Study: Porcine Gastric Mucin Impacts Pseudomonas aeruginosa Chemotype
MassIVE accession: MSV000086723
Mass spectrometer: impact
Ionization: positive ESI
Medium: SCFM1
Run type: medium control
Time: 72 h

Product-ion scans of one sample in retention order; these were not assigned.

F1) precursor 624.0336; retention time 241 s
331.9524/1
351.9579/1
393.9691/2
413.9749/2
415.9707/1
455.9889/2
475.9915/2
477.9885/3
540.0047/10
558.0154/4
622.0284/100
624.0310/2

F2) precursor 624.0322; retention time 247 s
331.9504/1
351.9590/1
393.9695/2
413.9768/1
415.9716/1
455.9851/1
475.9939/2
477.9874/4
540.0055/10
558.0146/3
622.0289/100
624.0342/2

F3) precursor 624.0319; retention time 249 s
289.9451/1
331.9544/1
393.9702/2
413.9758/1
415.9696/1
455.9845/3
475.9932/3
477.9875/4
540.0051/11
558.0127/4
622.0295/100
624.0358/3

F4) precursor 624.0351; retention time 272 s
393.9688/2
413.9752/1
415.9726/1
455.9872/2
475.9927/2
477.9889/3
540.0047/10
541.0092/1
558.0147/3
622.0288/100
624.0317/2

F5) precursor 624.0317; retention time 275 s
331.9532/1
393.9712/3
413.9774/1
415.9701/1
455.9871/2
475.9941/2
477.9874/4
540.0051/11
541.0081/1
558.0156/3
622.0289/100
624.0311/2

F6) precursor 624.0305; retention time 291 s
331.9531/1
393.9679/2
413.9771/1
415.9734/2
455.9865/2
457.9833/1
475.9936/2
477.9883/4
540.0040/12
541.0103/1
558.0150/4
622.0286/100
624.0331/3

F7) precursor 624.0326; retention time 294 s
393.9705/2
413.9796/2
415.9718/1
455.9896/2
475.9946/3
477.9899/3
540.0057/10
541.0072/1
558.0157/3
622.0300/100
624.0311/3

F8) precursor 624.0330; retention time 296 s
331.9520/1
393.9702/3
413.9751/2
415.9687/1
455.9875/1
475.9923/2
477.9872/3
540.0057/11
558.0122/3
622.0291/100
624.0302/2

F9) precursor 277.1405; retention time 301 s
70.0649/11
83.0426/3
88.0743/13
102.0904/11
147.0601/3
151.1127/4
161.1316/4
196.1911/3
198.9278/6
212.2432/3
230.2447/5
256.2635/21
274.2734/100
275.2776/30

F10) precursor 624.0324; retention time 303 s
331.9521/1
393.9711/2
413.9779/1
415.9713/1
455.9880/2
475.9930/2
477.9861/4
540.0043/11
541.0083/1
558.0152/3
622.0294/100
624.0314/1

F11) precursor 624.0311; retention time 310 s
269.9374/1
289.9434/1
331.9525/2
393.9720/2
413.9756/1
415.9705/2
455.9845/2
475.9928/3
477.9879/4
540.0056/13
541.0052/1
558.0183/3
622.0287/100
624.0306/2

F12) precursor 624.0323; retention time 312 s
331.9520/2
351.9594/1
393.9697/2
415.9732/2
455.9867/2
475.9919/2
477.9877/4
540.0046/11
558.0152/3
622.0289/100
624.0326/2

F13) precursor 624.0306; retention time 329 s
393.9711/2
413.9748/1
415.9732/1
455.9864/2
475.9939/3
477.9882/4
540.0045/10
558.0176/3
622.0289/100
624.0328/2

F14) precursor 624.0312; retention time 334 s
269.9346/1
290.9261/1
331.9530/2
393.9705/2
413.9772/1
415.9715/2
455.9856/2
475.9935/1
477.9877/3
540.0049/11
541.0074/1
558.0155/4
622.0286/100
624.0307/2

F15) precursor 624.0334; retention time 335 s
289.9438/1
393.9693/2
413.9774/2
415.9740/1
455.9884/2
475.9934/2
477.9882/3
540.0051/11
541.0099/1
558.0161/4
622.0291/100
624.0356/2

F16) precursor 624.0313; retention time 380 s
289.9398/1
331.9523/2
393.9701/2
413.9758/2
415.9720/2
455.9862/2
475.9929/3
477.9892/5
540.0059/10
558.0153/4
622.0292/100
624.0312/3

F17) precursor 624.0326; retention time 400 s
331.9516/1
393.9715/2
413.9775/1
415.9754/1
455.9873/2
457.9854/1
475.9950/2
477.9884/4
540.0046/10
541.0096/1
558.0164/4
622.0285/100
624.0320/2

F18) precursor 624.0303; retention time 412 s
289.9422/1
331.9506/1
351.9593/1
393.9708/3
413.9749/1
455.9854/2
475.9947/2
477.9880/3
540.0042/10
558.0148/4
622.0290/100
624.0300/2

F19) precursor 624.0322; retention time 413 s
269.9358/1
331.9524/1
393.9679/2
413.9751/1
415.9707/2
455.9826/1
475.9919/2
477.9892/4
540.0043/11
541.0105/2
558.0162/3
622.0287/100
624.0354/3

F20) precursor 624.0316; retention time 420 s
351.9602/1
353.9546/1
393.9687/2
413.9772/1
415.9701/1
455.9876/1
475.9943/2
477.9871/3
540.0066/10
541.0050/1
558.0164/3
622.0294/100
624.0333/3

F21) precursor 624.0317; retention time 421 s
331.9533/1
393.9697/2
413.9778/2
415.9761/1
455.9865/2
475.9951/2
477.9907/3
540.0057/11
558.0172/3
622.0292/100
624.0319/2

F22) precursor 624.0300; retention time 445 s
289.9404/1
351.9616/1
393.9703/2
413.9734/1
415.9715/1
455.9848/3
457.9850/1
477.9895/4
540.0056/11
541.0065/2
558.0158/3
622.0294/100
624.0346/2

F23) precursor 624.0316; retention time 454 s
331.9524/1
393.9691/2
413.9778/1
415.9741/1
455.9839/3
475.9920/3
477.9879/4
540.0065/10
558.0154/3
622.0294/100
624.0355/2

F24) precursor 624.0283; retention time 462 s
331.9527/1
351.9610/1
393.9674/2
413.9763/1
415.9736/2
455.9858/2
475.9935/2
477.9877/4
540.0062/11
541.0073/1
558.0148/4
622.0289/100
624.0343/3

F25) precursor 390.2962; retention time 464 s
97.9918/4
101.0607/4
134.9260/4
149.0239/6
155.0030/4
170.9899/4
173.0792/4
177.1624/4
226.0612/5
248.9836/4
257.1903/4
275.1499/4
295.1907/7
390.2978/100

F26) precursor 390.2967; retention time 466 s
97.0360/4
109.0987/3
130.0537/3
135.0009/3
149.0218/5
161.0582/3
229.1032/3
237.1599/5
268.9393/4
280.2734/3
295.1933/5
310.2039/3
372.2948/3
390.2966/100

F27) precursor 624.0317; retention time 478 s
331.9537/1
351.9585/1
393.9682/3
413.9743/1
415.9725/1
455.9881/2
475.9922/2
477.9882/4
540.0049/11
558.0161/4
622.0287/100
624.0332/2

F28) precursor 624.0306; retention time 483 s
351.9603/1
393.9703/3
413.9765/1
415.9710/1
455.9855/2
475.9921/2
477.9888/4
540.0045/14
541.0070/1
558.0159/3
622.0292/100
624.0331/2

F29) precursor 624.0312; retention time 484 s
393.9699/2
413.9748/2
415.9722/1
455.9846/2
475.9913/3
477.9902/4
540.0045/12
558.0173/3
622.0287/100
624.0309/2

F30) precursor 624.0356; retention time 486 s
289.9437/1
331.9530/2
351.9592/1
393.9682/3
413.9752/1
415.9719/1
455.9873/3
475.9925/2
477.9891/4
540.0052/11
541.0078/1
558.0161/4
622.0291/100
624.0319/2

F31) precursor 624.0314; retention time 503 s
269.9375/1
331.9537/1
393.9716/2
413.9749/1
415.9716/2
455.9856/2
475.9928/2
477.9894/4
540.0055/10
558.0150/3
622.0289/100
624.0338/2

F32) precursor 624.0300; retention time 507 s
331.9527/1
351.9603/1
393.9709/3
413.9817/2
415.9720/2
455.9879/2
475.9918/1
477.9902/3
540.0069/11
558.0166/4
622.0289/100
624.0328/3

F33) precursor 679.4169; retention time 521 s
82.9437/3
140.0742/3
184.0712/3
234.1561/3
324.1908/4
327.1334/3
343.0157/3
376.3125/4
388.7907/3
509.2655/3
620.0624/3
675.3325/3
677.3935/9
679.4164/100

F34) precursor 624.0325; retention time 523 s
331.9515/1
393.9687/2
413.9756/2
415.9692/1
455.9868/2
475.9928/2
477.9883/4
540.0054/12
558.0156/4
622.0284/100
624.0306/2

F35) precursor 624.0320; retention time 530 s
331.9511/1
373.9590/1
393.9695/2
413.9724/1
415.9705/2
455.9866/3
475.9939/2
477.9906/3
540.0050/11
541.0071/1
558.0140/4
622.0292/100
624.0312/3

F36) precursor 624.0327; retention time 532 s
331.9535/1
351.9573/1
393.9709/3
413.9792/2
415.9725/2
455.9863/1
475.9907/2
477.9916/3
540.0049/11
558.0168/4
622.0297/100
624.0335/2

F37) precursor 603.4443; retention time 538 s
116.0697/8
125.1320/8
141.1604/7
165.9919/7
178.9989/10
260.1653/7
310.3055/10
371.1699/10
435.3548/8
480.8144/8
537.3152/8
570.8727/7
601.3258/11
603.4444/100

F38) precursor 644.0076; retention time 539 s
111.0489/7
121.0132/100
138.0047/11
163.1146/8
189.0710/7
219.0607/6
283.2623/28
285.1356/6
373.2962/35
391.3064/10
503.0077/6
625.5707/11
640.5529/8
641.5857/6

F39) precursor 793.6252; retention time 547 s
81.0195/21
108.0432/12
150.0878/12
192.1380/10
221.1737/100
236.1607/16
250.1773/98
266.1737/15
406.2918/11
408.3042/17
633.0533/9
737.4742/8
785.5478/10
791.4936/10

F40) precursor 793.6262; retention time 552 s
81.0182/11
94.0247/6
123.0645/5
150.0884/10
164.1035/7
178.1190/20
192.1355/7
206.1510/16
221.1740/91
222.1774/16
248.1611/10
250.1771/100
266.1710/27
362.3021/12

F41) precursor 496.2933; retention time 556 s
96.9181/3
153.1261/3
210.0111/2
228.8910/2
233.1138/2
241.1495/2
265.1064/2
296.3006/2
319.0521/2
328.2592/2
363.1882/6
430.1336/2
494.5674/13
496.2946/100

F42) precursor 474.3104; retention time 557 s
80.9480/5
184.8892/4
250.0627/28
293.0481/6
306.1235/66
354.1541/3
362.1885/100
364.1932/5
418.2501/23
419.2471/4
436.4748/4
471.2351/4
472.3756/8
474.3088/7

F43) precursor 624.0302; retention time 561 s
331.9514/1
393.9696/2
413.9771/1
415.9710/1
455.9857/2
475.9921/3
477.9879/4
540.0056/11
558.0162/3
622.0286/100
624.0306/3

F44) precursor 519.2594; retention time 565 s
227.1229/1
252.0523/2
298.3496/1
307.1082/6
308.1137/3
363.1707/12
381.2939/1
403.2821/1
419.2364/4
463.3049/1
475.2953/1
481.2549/1
517.3767/1
519.2601/100

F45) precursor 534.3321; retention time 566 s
233.1477/1
251.0455/19
252.0515/3
282.2762/10
307.1091/43
363.1710/85
364.1754/25
365.1795/2
419.2322/27
441.2176/15
443.2193/2
475.2993/13
497.2778/100
531.4824/2

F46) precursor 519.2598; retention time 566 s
105.0692/2
205.0403/1
251.0505/3
307.1092/4
363.1706/12
365.2698/1
381.2949/2
404.2786/1
419.2383/4
463.3006/3
475.2887/1
481.2447/1
517.4666/1
519.2603/100

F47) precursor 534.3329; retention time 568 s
227.2128/3
251.0461/19
282.2787/17
299.3057/6
307.1096/42
363.1713/66
364.1756/16
365.1736/3
419.2338/30
441.2127/14
475.2936/9
497.2779/100
531.4836/3
532.3588/3

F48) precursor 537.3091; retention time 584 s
83.0838/12
142.1214/9
282.2787/91
300.3078/16
318.7894/11
320.7913/9
363.1725/26
408.7947/14
479.2709/58
480.2716/28
497.2750/35
499.2786/17
534.5010/10
537.3069/100

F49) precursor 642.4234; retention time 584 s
122.0139/5
133.0846/5
144.0755/14
210.1146/6
283.2605/8
336.2621/3
373.2882/7
505.3026/4
625.5620/4
626.5891/6
631.4315/4
639.9341/6
640.4534/5
642.4230/100

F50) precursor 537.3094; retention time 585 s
145.9835/7
251.0446/11
274.8094/10
281.2935/18
282.2772/100
283.2813/26
287.7943/8
299.3039/10
318.7841/14
479.2693/44
480.2762/11
497.2796/32
535.3415/9
537.3118/71

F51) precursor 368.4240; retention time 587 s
85.1015/1
97.1025/1
113.0924/1
125.0740/1
135.1144/1
184.0332/1
185.0407/6
262.0772/2
282.2853/1
294.0500/11
295.0581/2
324.3294/3
328.2104/1
368.4243/100

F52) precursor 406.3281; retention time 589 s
185.0416/72
186.0439/13
219.0024/32
221.0004/13
250.9768/13
261.0731/11
264.0681/7
293.0447/6
296.0437/20
298.0311/8
320.2585/6
328.0116/100
330.0121/21
333.0048/6

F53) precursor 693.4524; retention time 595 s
97.0994/3
171.1026/5
211.0983/4
227.1289/4
249.1068/3
311.2963/2
437.2174/9
483.3662/2
505.3516/18
689.4769/3
690.6904/2
691.3597/2
691.4925/2
693.4539/100

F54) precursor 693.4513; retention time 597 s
109.0969/9
129.1041/9
142.0690/9
227.1319/12
282.2789/12
315.1013/12
437.2112/9
438.2159/9
483.3687/10
505.3486/26
585.4809/10
647.4131/9
691.4657/8
693.4518/100

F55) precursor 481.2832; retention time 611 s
142.1202/4
172.0042/2
217.0134/3
219.0045/2
253.1464/3
260.0708/2
293.0444/7
296.2915/5
348.1720/3
402.0529/14
405.2512/2
460.3045/2
479.0946/25
481.2826/100

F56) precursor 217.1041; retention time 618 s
83.0850/10
87.0771/4
99.0467/4
133.9286/9
143.0861/4
156.1721/38
179.1482/3
199.0527/4
202.1563/5
215.1249/10
217.1043/100

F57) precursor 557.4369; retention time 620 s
123.0409/1
133.0856/2
288.1968/5
327.0230/1
361.1538/3
417.2237/2
439.2777/1
457.2851/3
473.2799/4
478.0862/2
554.3668/3
554.5704/1
555.1273/5
557.4366/100

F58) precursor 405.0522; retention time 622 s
123.0779/6
149.0224/4
185.0420/43
186.0490/9
219.0011/25
220.9984/10
250.9747/8
261.0735/11
294.0516/5
296.0443/10
298.0405/5
328.0123/83
330.0101/39
405.0536/100

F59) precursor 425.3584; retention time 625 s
97.0237/3
100.0750/3
123.0812/4
131.1079/2
139.1145/4
198.0347/2
260.1627/2
279.1572/3
347.0218/3
380.4307/3
403.8836/2
422.3717/4
423.3223/11
425.3598/100

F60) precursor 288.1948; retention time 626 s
116.0755/4
125.1312/4
147.0670/15
175.0625/57
186.0533/24
188.0707/13
200.0654/3
201.0841/2
202.0855/2
203.0906/2
214.0838/3
284.3334/3
286.1805/15
288.1960/100

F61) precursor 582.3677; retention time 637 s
71.0848/2
89.0572/2
282.2780/4
327.0777/8
397.1553/22
467.2344/38
468.2390/12
497.2740/2
537.3117/100
538.3162/38
578.6569/3
579.6674/3
580.4841/2
580.5812/3

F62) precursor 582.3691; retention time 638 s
71.0853/2
282.2785/2
327.0781/16
328.0814/1
397.1565/25
398.1621/6
467.2343/40
537.3126/100
538.3156/32
539.3191/6
540.3278/1
578.6550/4
579.6679/3
580.5901/1

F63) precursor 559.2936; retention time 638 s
282.2798/4
299.3073/2
307.1053/2
310.3096/6
327.3349/2
363.1748/3
419.2350/2
457.2872/2
469.2311/2
539.3217/3
556.1326/6
557.1312/2
557.4362/13
559.2950/100

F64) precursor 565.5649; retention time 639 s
123.1140/2
205.1927/2
281.2946/15
282.2782/100
299.3051/24
310.3108/88
312.3129/3
327.3371/34
363.1633/2
547.5507/3
562.3050/2
563.3721/3
563.5292/2
565.5638/15

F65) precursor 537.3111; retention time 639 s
71.0833/6
256.2672/7
282.2793/100
283.2814/29
284.2948/10
299.3054/27
311.2953/11
318.7945/24
327.0781/39
363.7893/15
397.1541/46
408.7858/8
467.2345/64
537.3120/56

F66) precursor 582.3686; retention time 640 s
71.0826/3
282.2770/9
299.3083/5
327.0774/17
397.1578/33
467.2350/43
469.2426/5
537.3130/100
538.3168/40
539.3279/6
578.6601/6
579.5596/4
579.6610/10
580.6636/2

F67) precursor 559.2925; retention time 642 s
89.0595/9
261.0703/7
282.2790/23
301.2150/18
310.3100/27
312.3004/9
327.3368/7
425.3833/7
459.2965/8
478.0833/8
556.1282/10
557.1291/14
557.4395/69
559.2926/100

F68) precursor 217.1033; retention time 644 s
80.9443/5
83.0860/15
97.0995/9
98.1090/4
101.0940/4
134.9938/4
140.1153/4
141.1364/3
156.1740/35
174.0316/3
178.1130/3
214.2108/6
217.1049/100

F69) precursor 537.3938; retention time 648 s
102.1256/1
281.2910/3
299.3064/5
300.3086/3
363.7863/2
453.7849/13
471.8043/1
472.7978/1
498.2786/1
534.2913/1
534.5083/1
535.3499/2
535.5129/4
537.3938/100

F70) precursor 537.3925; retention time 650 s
256.2659/7
279.2810/5
281.2949/7
282.2791/51
283.2809/11
284.2903/6
289.7928/4
299.3034/9
300.3066/4
311.2928/9
318.7898/9
408.7958/4
453.7911/5
537.3942/100

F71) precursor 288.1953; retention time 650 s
116.0689/5
123.0770/2
146.0587/16
149.1273/3
157.0581/3
161.0424/2
175.0620/63
186.0548/25
188.0696/15
189.0802/6
200.1050/8
202.0821/8
286.1795/25
288.1963/100

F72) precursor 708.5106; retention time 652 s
102.1262/6
383.1369/7
439.2021/14
495.2632/80
551.3286/100
554.3355/4
607.3900/82
609.4007/5
647.4218/5
663.4516/50
664.4581/39
665.4562/11
705.4948/5
708.5033/6

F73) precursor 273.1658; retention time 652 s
97.0997/4
106.0843/2
140.9550/2
153.0940/3
175.0640/4
181.0815/2
195.1340/2
212.2364/5
230.1415/5
254.2487/5
256.2611/3
270.3130/6
271.1494/5
273.1668/100

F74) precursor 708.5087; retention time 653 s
111.1153/3
439.2013/12
495.2668/59
551.3281/100
607.3907/94
648.4258/5
663.4545/85
664.4578/40
672.3793/4
705.3842/6
705.5076/4
706.4780/3
706.7261/3
708.5172/8

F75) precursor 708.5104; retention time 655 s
245.0906/3
383.1327/4
439.2016/28
495.2659/95
497.2706/6
537.3942/5
551.3264/100
607.3894/91
610.3992/2
663.4521/84
666.4568/2
705.5086/3
706.4986/3
708.5146/3

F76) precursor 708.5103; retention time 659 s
383.1404/3
439.2025/15
440.2064/7
495.2660/91
496.2684/30
497.2733/6
551.3282/100
552.3308/44
607.3905/95
608.3935/44
609.3978/7
663.4531/90
664.4555/45
665.4595/10

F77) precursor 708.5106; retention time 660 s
439.2022/18
440.2068/4
495.2662/88
496.2684/34
497.2709/6
551.3284/100
552.3316/37
553.3342/8
607.3912/100
608.3943/44
609.3952/9
663.4544/99
664.4582/42
665.4584/11

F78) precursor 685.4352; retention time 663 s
440.2072/1
495.2658/1
496.2684/4
497.2702/1
552.3294/3
553.3334/1
608.3929/2
609.3961/1
664.4540/1
685.4364/100

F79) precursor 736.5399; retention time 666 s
74.0951/100
202.1673/4
237.1213/4
380.2466/5
495.2654/14
551.3301/16
607.3844/20
663.4548/25
670.9593/4
686.4478/9
699.4476/7
720.3814/5
733.5383/11
734.5485/8

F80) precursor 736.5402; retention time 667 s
74.0948/100
89.0596/4
164.9878/4
256.1613/4
495.2704/15
551.3279/8
607.3943/12
608.3961/5
648.4182/6
663.4619/11
685.4345/9
733.5378/6
734.5463/5
736.5382/7

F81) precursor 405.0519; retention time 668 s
184.0331/10
185.0415/39
186.0480/10
214.9974/4
219.0023/19
220.9992/6
250.9734/7
262.0824/5
283.2609/6
296.0417/14
298.0378/5
328.0140/91
330.0122/33
405.0537/100

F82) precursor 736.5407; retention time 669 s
74.0954/100
78.0363/5
313.1859/6
319.2891/5
495.2677/12
497.2587/6
551.3217/13
607.3798/22
647.4189/7
665.4509/6
679.4429/9
699.4417/7
733.5463/16
734.8820/5

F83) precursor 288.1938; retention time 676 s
100.0758/3
133.0583/3
146.0573/10
174.0498/5
175.0621/65
186.0559/26
189.0776/14
200.0728/4
202.0864/5
216.0045/4
238.1044/3
285.3387/4
286.1781/17
288.1969/100

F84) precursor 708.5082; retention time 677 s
210.1055/1
307.1193/1
363.1750/2
383.1441/3
439.2059/30
440.2082/6
495.2669/100
551.3284/85
552.3331/34
607.3918/66
609.3976/10
663.4534/57
705.1357/2
706.5098/1

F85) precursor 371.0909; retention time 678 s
60.0806/6
99.1190/2
185.0415/32
187.0519/3
217.0098/2
256.2611/3
262.0827/8
280.2632/2
294.0531/63
312.3242/9
324.3273/10
368.4249/100
369.4276/32
371.0911/36

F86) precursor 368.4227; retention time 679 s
88.0775/2
130.1574/4
149.0659/2
185.0418/27
217.0152/3
229.1048/3
255.1185/2
262.0805/13
268.2976/2
294.0526/48
310.3069/2
313.3276/4
324.3260/8
368.4257/100

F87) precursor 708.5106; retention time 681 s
102.1261/4
153.0506/4
439.2075/19
495.2665/100
496.2686/33
551.3276/98
607.3901/83
608.3934/40
663.4507/54
664.4550/37
665.4717/8
705.5075/5
706.1334/3
706.7336/5

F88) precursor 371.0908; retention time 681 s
95.0475/2
130.1566/3
152.0616/3
185.0413/27
217.0131/7
245.0452/3
256.2626/3
262.0800/6
294.0536/52
297.0583/2
324.3294/9
368.4258/100
369.4280/31
371.0918/28

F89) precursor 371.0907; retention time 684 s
80.9466/2
95.0866/2
154.0758/3
184.0319/7
185.0407/41
217.0140/7
262.0821/12
294.0536/60
296.0526/8
297.0544/3
325.3281/4
368.4249/100
369.4279/28
371.0923/35

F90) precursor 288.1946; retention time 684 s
90.9775/3
131.0471/3
141.0651/3
146.0595/10
147.0685/6
175.0622/76
186.0549/43
188.0696/31
189.0765/9
202.0836/4
230.1165/4
284.3046/3
286.1801/23
288.1963/100

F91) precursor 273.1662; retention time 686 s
80.9444/6
106.0910/4
111.1182/5
139.1091/3
153.1621/5
191.0883/6
213.2233/6
230.1411/5
231.1741/3
254.2482/11
270.1887/3
270.3180/12
271.1515/7
273.1672/100
